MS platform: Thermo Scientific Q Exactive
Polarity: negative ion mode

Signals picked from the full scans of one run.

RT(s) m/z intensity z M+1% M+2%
113 98.949 6.1e6 - - -
113 100.946 2.0e6 - - -
115 473.283 4.1e6 1 31 -
115 293.180 2.8e6 1 15 5
115 309.175 2.6e6 - - -
115 421.227 2.4e6 - - -
116 265.148 1.8e7 1 13 4
118 339.200 3.1e7 1 21 4
118 325.185 5.8e7 1 20 4
118 311.169 6.0e7 - - -
120 297.153 2.3e7 1 17 -
120 312.172 1.1e7 1 10 1
120 251.969 6.4e6 2 18 -
120 252.968 4.3e6 2 20 -
120 313.165 2.6e6 - - -
123 224.919 2.5e6 - - -
126 286.623 2.1e6 2 29 -
127 355.286 2.1e6 1 26 -
128 279.615 4.0e6 2 29 -
129 255.088 5.9e6 2 31 -
129 249.078 5.6e6 2 27 -
129 165.056 1.8e6 - - -
129 248.080 7.0e7 2 28 -
129 497.168 9.7e6 1 29 7
129 207.012 1.9e6 1 12 5
130 241.073 1.2e7 2 24 -
131 234.065 2.3e6 2 28 -
131 430.333 1.9e6 1 32 -
132 313.239 5.3e6 1 20 -
134 365.343 9.0e6 1 27 -
134 769.503 6.6e6 1 45 16
134 423.385 1.7e6 1 31 -
134 396.348 4.5e6 1 30 -
134 355.264 3.0e6 1 27 -
134 655.474 2.9e6 1 48 -
134 363.327 2.4e6 1 26 -
134 327.233 2.8e8 1 24 3
134 339.327 1.9e6 1 26 -
135 381.338 5.6e6 1 23 5
135 631.474 4.4e6 1 48 -
135 357.280 2.0e6 1 32 -
135 331.264 1.9e7 1 24 3
135 311.296 7.1e6 1 22 -
135 337.311 2.7e6 1 28 -
136 329.249 4.4e7 1 24 3
136 309.280 2.2e7 1 22 3
136 283.413 6.3e6 - - -
136 82.954 3.5e6 - - -
136 267.088 2.4e6 - - -
136 409.332 1.7e6 1 36 -
136 297.280 1.3e7 1 18 -
136 303.233 4.0e8 1 22 3
136 587.505 1.0e7 - - -
136 607.474 4.5e6 1 41 -
136 611.505 4.2e6 1 43 -
137 288.114 2.3e6 - - -
137 467.374 1.8e6 1 45 -
137 305.249 2.9e7 1 22 3
137 307.264 2.3e7 1 22 -
137 379.252 4.3e6 1 24 -
137 84.951 2.0e6 - - -
137 286.604 1.7e6 - - -
138 567.536 2.9e7 1 42 9
138 343.285 1.7e7 1 24 -
138 565.521 9.2e6 1 45 -
138 588.508 4.3e6 - - -
138 295.264 3.2e6 1 23 -
138 585.489 2.7e6 1 32 -
138 583.474 1.9e6 - - -
138 283.264 1.4e9 1 20 2
138 248.024 3.5e7 1 9 5
138 301.218 2.1e7 1 22 -
138 110.976 8.6e6 - - -
138 82.954 4.8e6 - - -
138 255.106 4.1e6 1 15 -
138 353.306 3.6e6 1 28 -
138 281.249 2.6e8 1 19 -
138 339.290 1.5e7 1 23 -
138 271.192 9.8e6 - - -
138 287.611 7.0e6 - - -
138 303.404 2.8e6 1 22 -
138 381.301 1.8e6 1 32 -
138 357.228 1.7e6 - - -
138 269.249 2.6e7 1 19 3
138 563.505 8.2e6 1 43 -
138 367.285 3.8e6 1 25 -
138 254.623 2.1e6 - - -
138 655.422 1.9e6 - - -
138 365.268 1.8e6 - - -
139 279.233 2.6e8 1 19 -
139 539.504 2.4e7 1 39 8
139 288.620 7.5e6 - - -
139 341.270 6.8e6 - - -
139 277.217 6.3e6 - - -
139 559.474 3.1e6 1 38 -
139 561.490 2.3e6 1 36 -
139 425.327 3.6e6 1 31 -
139 447.135 3.5e6 - - -
139 267.233 3.0e6 - - -
139 395.317 1.9e6 1 36 -
140 255.233 8.7e8 1 17 1
140 253.218 1.1e7 - - -
140 283.111 9.4e6 - - -
140 511.473 8.8e6 1 39 7
140 537.489 5.1e6 - - -
140 285.207 4.6e6 1 18 -
140 535.473 4.4e6 1 43 -
140 351.221 2.4e6 - - -
140 289.120 2.1e6 - - -
140 315.254 1.3e7 1 19 5
140 241.218 8.0e6 1 18 -
141 311.259 6.5e6 1 19 -
141 283.419 6.1e6 1 19 -
141 283.080 3.6e6 - - -
141 285.098 1.8e6 - - -
141 254.221 1.8e6 - - -
141 227.202 1.5e7 1 15 -
141 343.228 2.4e6 - - -
141 297.244 4.4e7 1 19 2
141 296.617 4.2e6 - - -
141 397.296 1.8e6 1 24 -
141 231.087 1.8e6 - - -
142 339.254 3.6e6 - - -
142 243.087 2.1e6 - - -
142 293.176 2.9e6 1 26 -
142 369.265 1.7e6 - - -
142 325.239 6.0e6 1 24 -
142 383.281 5.8e6 1 23 -
142 299.201 2.9e6 - - -
142 353.270 2.8e6 - - -
142 187.134 2.3e6 - - -
143 213.186 4.6e6 1 16 -
143 244.138 2.3e6 - - -
143 695.313 9.1e6 1 36 9
143 173.118 3.0e6 1 11 -
143 367.249 2.1e6 - - -
143 283.229 3.7e6 - - -
144 199.170 1.2e7 1 12 -
144 221.082 4.8e6 1 15 -
144 273.098 4.5e6 - - -
144 129.056 3.1e6 - - -
144 119.035 5.1e6 - - -
145 269.213 1.9e7 1 17 -
145 165.041 9.9e6 - - -
145 299.259 9.4e6 1 18 -
145 461.250 3.1e6 2 58 -
146 289.130 8.1e6 1 14 -
146 295.228 1.7e6 - - -
146 257.140 3.3e6 1 14 -
146 185.155 3.3e6 1 13 -
146 355.249 2.2e6 1 25 -
146 275.114 2.1e6 - - -
146 255.197 4.5e7 1 17 1
146 229.145 9.3e6 1 13 -
146 311.223 4.6e6 - - -
146 297.207 3.6e6 1 18 -
147 243.160 5.1e6 1 15 -
148 283.192 8.2e6 - - -
148 171.139 8.1e6 1 12 -
148 341.234 7.1e6 - - -
148 205.160 5.8e6 1 15 -
148 78.919 3.0e6 - - -
148 80.917 4.7e6 - - -
148 329.233 1.8e6 1 20 -
149 313.079 1.1e7 - - -
149 138.020 1.8e6 - - -
149 273.135 1.0e7 1 15 -
149 253.145 5.4e6 1 15 -
149 241.181 4.4e6 1 17 -
149 271.228 4.3e6 1 21 -
149 445.354 2.9e6 1 25 -
149 641.573 2.2e6 1 35 -
149 314.078 2.2e6 - - -
149 281.176 2.2e6 - - -
149 211.134 3.5e6 1 17 -
149 325.202 2.7e6 - - -
149 327.219 2.0e6 - - -
149 455.338 1.7e6 1 30 -
149 389.054 1.9e6 - - -
150 413.291 3.7e6 1 26 -
150 613.542 3.1e6 1 42 -
150 389.581 1.7e6 - - -
150 434.266 6.9e6 1 26 -
150 389.535 5.2e6 1 21 -
150 371.244 4.3e6 - - -
150 369.302 3.2e6 1 24 -
150 461.239 1.9e6 - - -
151 437.228 9.5e6 - - -
151 157.123 8.2e6 1 11 -
151 403.307 6.2e6 - - -
151 223.029 3.8e6 - - -
151 240.059 2.3e6 - - -
151 585.510 1.9e6 - - -
151 383.244 1.9e6 - - -
151 417.322 4.9e8 1 26 4
151 374.245 4.6e6 1 22 -
151 417.052 3.9e6 - - -
151 82.954 3.5e6 - - -
151 257.212 1.8e6 - - -
151 439.225 9.5e6 - - -
151 389.048 8.7e6 1 24 -
151 420.297 7.8e6 1 25 -
151 512.269 6.5e6 - - -
151 555.273 4.4e6 1 32 -
151 389.000 3.2e6 1 25 -
152 133.992 4.0e6 - - -
152 80.917 3.1e7 - - -
152 248.998 3.5e6 - - -
152 202.091 3.0e6 - - -
152 246.992 1.9e6 - - -
152 297.153 1.8e6 - - -
152 78.919 2.8e7 - - -
152 507.273 2.0e7 1 28 3
152 239.060 1.6e7 - - -
152 393.278 1.2e7 1 22 31
152 227.165 1.0e7 1 14 -
152 248.024 8.8e6 - - -
152 417.593 3.7e6 1 24 -
152 313.203 3.5e6 1 19 -
152 116.929 3.0e6 - - -
152 269.176 2.8e6 1 18 -
152 110.976 2.6e6 - - -
152 440.228 2.4e6 - - -
153 365.247 1.6e7 - - -
153 389.534 1.1e7 1 24 -
153 409.196 7.6e6 1 21 104
153 299.114 5.0e6 1 18 -
153 513.272 2.8e6 - - -
153 329.270 2.1e6 - - -
153 80.917 2.8e7 - - -
153 392.266 6.5e6 - - -
153 297.098 2.3e6 - - -
153 385.223 2.2e6 - - -
153 381.193 2.0e6 - - -
153 459.224 1.8e6 - - -
153 389.291 1.4e9 1 23 3
153 299.187 8.6e6 1 20 -
153 375.276 7.8e6 1 25 -
153 389.585 4.1e6 1 25 -
153 483.274 2.9e6 - - -
153 438.230 2.2e6 - - -
153 399.239 2.2e6 - - -
153 369.193 2.2e6 - - -
153 457.282 1.9e6 - - -
153 445.245 1.8e6 - - -
153 417.047 2.6e6 1 25 -
153 262.620 1.9e6 - - -
153 343.213 1.8e6 - - -
153 373.259 1.8e6 - - -
154 367.243 4.5e6 1 26 -
154 389.043 1.0e7 1 23 -
154 173.046 6.6e6 - - -
154 166.051 6.3e6 - - -
154 431.302 6.2e6 1 25 -
154 366.250 3.6e6 - - -
154 255.160 3.4e6 - - -
154 357.265 2.5e6 - - -
154 397.186 2.1e6 - - -
154 287.187 1.8e6 - - -
154 339.145 1.7e6 - - -
154 427.197 1.7e6 - - -
155 361.260 3.7e7 1 22 4
155 213.150 3.5e7 1 13 -
155 359.172 1.0e7 - - -
155 375.167 8.8e6 1 19 -
155 283.119 5.7e6 1 17 -
155 329.198 5.0e6 1 21 -
155 343.177 4.1e6 - - -
155 543.427 3.0e6 1 34 -
155 341.198 2.5e6 - - -
155 343.249 2.3e6 1 22 -
155 459.260 1.8e6 - - -
155 475.255 1.7e6 - - -
155 143.108 2.7e6 - - -
156 473.218 2.2e7 1 28 -
156 415.198 5.0e6 1 22 -
156 401.218 3.1e6 - - -
156 388.992 2.6e6 1 24 -
156 297.171 1.9e6 - - -
156 457.245 1.9e6 - - -
156 443.229 1.8e6 - - -
156 399.203 2.8e6 1 24 -
156 387.239 1.9e6 - - -
156 241.145 5.8e6 - - -
156 371.172 4.0e6 1 23 -
156 216.981 3.9e6 - - -
156 263.628 2.2e6 2 27 -
156 360.176 1.9e6 - - -
157 433.208 5.5e6 1 20 -
157 299.150 4.7e6 1 16 -
157 389.183 4.2e6 1 19 -
157 345.156 3.8e6 - - -
157 429.213 2.8e6 - - -
157 403.198 2.7e6 - - -
157 355.177 2.6e6 - - -
157 239.129 2.3e6 - - -
157 405.213 2.3e6 - - -
157 413.182 2.1e6 - - -
157 421.208 2.1e6 - - -
157 229.181 1.8e6 - - -
157 331.177 2.7e6 - - -
157 341.270 2.7e6 1 23 -
157 269.103 2.5e6 - - -
157 341.161 2.4e6 - - -
157 145.087 1.9e6 - - -
157 369.156 1.7e6 - - -
157 357.192 5.1e6 1 22 -
157 389.041 4.0e6 1 23 -
157 387.203 2.9e6 1 28 -
157 315.109 1.8e6 - - -
158 433.317 3.8e6 - - -
158 415.234 3.6e6 1 24 -
158 283.155 3.1e6 - - -
158 431.229 2.8e6 - - -
158 315.182 2.1e6 - - -
158 225.077 2.0e6 - - -
158 287.150 4.9e6 - - -
158 229.108 4.5e6 - - -
158 373.151 3.3e6 - - -
158 255.088 3.3e6 1 19 -
158 141.017 3.0e6 - - -
158 385.187 2.5e6 1 23 -
158 419.229 2.5e6 1 23 -
158 401.182 2.3e6 - - -
158 169.051 2.1e6 - - -
158 403.234 2.1e6 1 27 -
158 445.199 2.1e6 1 36 -
158 413.219 1.9e6 - - -
158 327.254 5.8e6 1 22 -
158 199.134 2.9e6 - - -
159 327.182 1.7e6 - - -
159 301.130 9.8e6 - - -
159 417.214 5.5e6 1 26 -
159 297.135 3.6e6 - - -
159 343.140 2.9e6 1 16 -
159 285.171 2.3e6 - - -
159 355.141 1.9e6 - - -
159 201.113 1.9e6 - - -
159 315.145 1.5e7 1 19 -
159 313.130 9.3e6 1 16 -
159 357.156 4.9e6 1 15 -
159 361.187 4.0e6 - - -
159 253.108 3.7e6 1 17 -
159 211.098 2.2e6 - - -
159 153.092 1.8e6 - - -
159 129.092 1.7e6 - - -
160 243.124 6.2e6 1 15 -
160 295.119 2.7e6 1 20 -
160 267.124 1.9e6 - - -
160 155.002 4.8e6 - - -
160 165.041 4.7e6 - - -
160 225.062 4.4e6 - - -
160 197.082 3.0e6 - - -
160 255.124 2.8e6 - - -
160 169.087 2.4e6 - - -
160 97.066 2.2e6 - - -
160 187.098 4.1e6 - - -
160 345.192 3.6e6 - - -
160 225.113 3.4e6 - - -
160 213.077 3.2e6 - - -
160 303.145 3.1e6 - - -
160 269.140 2.1e6 - - -
160 285.135 3.9e6 - - -
160 327.145 3.7e6 1 18 -
160 271.155 2.8e6 1 19 -
160 127.040 1.8e6 - - -
161 329.161 4.6e6 1 22 -
161 227.129 3.8e6 - - -
161 313.166 3.4e6 1 21 -
161 113.061 3.1e6 - - -
161 303.182 1.7e6 - - -
161 514.284 1.3e7 1 31 6
161 373.187 7.4e6 1 19 -
161 185.082 6.7e6 1 10 -
161 463.328 4.7e6 1 27 -
161 227.093 3.7e6 1 13 -
161 387.167 3.4e6 - - -
161 329.125 2.5e6 1 19 -
161 431.193 2.3e6 - - -
162 215.093 1.5e7 1 11 -
162 257.103 9.2e6 1 13 -
162 239.093 7.7e6 1 16 -
162 185.118 5.6e6 1 9 -
162 99.045 5.5e6 - - -
162 257.140 5.5e6 - - -
162 245.103 4.9e6 1 11 -
162 259.119 4.8e6 - - -
162 287.114 3.4e6 - - -
162 301.166 3.0e6 - - -
162 317.125 2.7e6 - - -
162 213.113 2.6e6 - - -
162 347.171 2.6e6 - - -
162 371.208 2.4e6 1 17 -
162 359.208 2.4e6 - - -
162 375.203 1.7e6 - - -
162 157.051 5.2e6 - - -
162 144.046 4.9e6 - - -
162 87.009 3.2e6 - - -
162 231.088 2.7e6 - - -
162 271.119 6.0e6 1 14 -
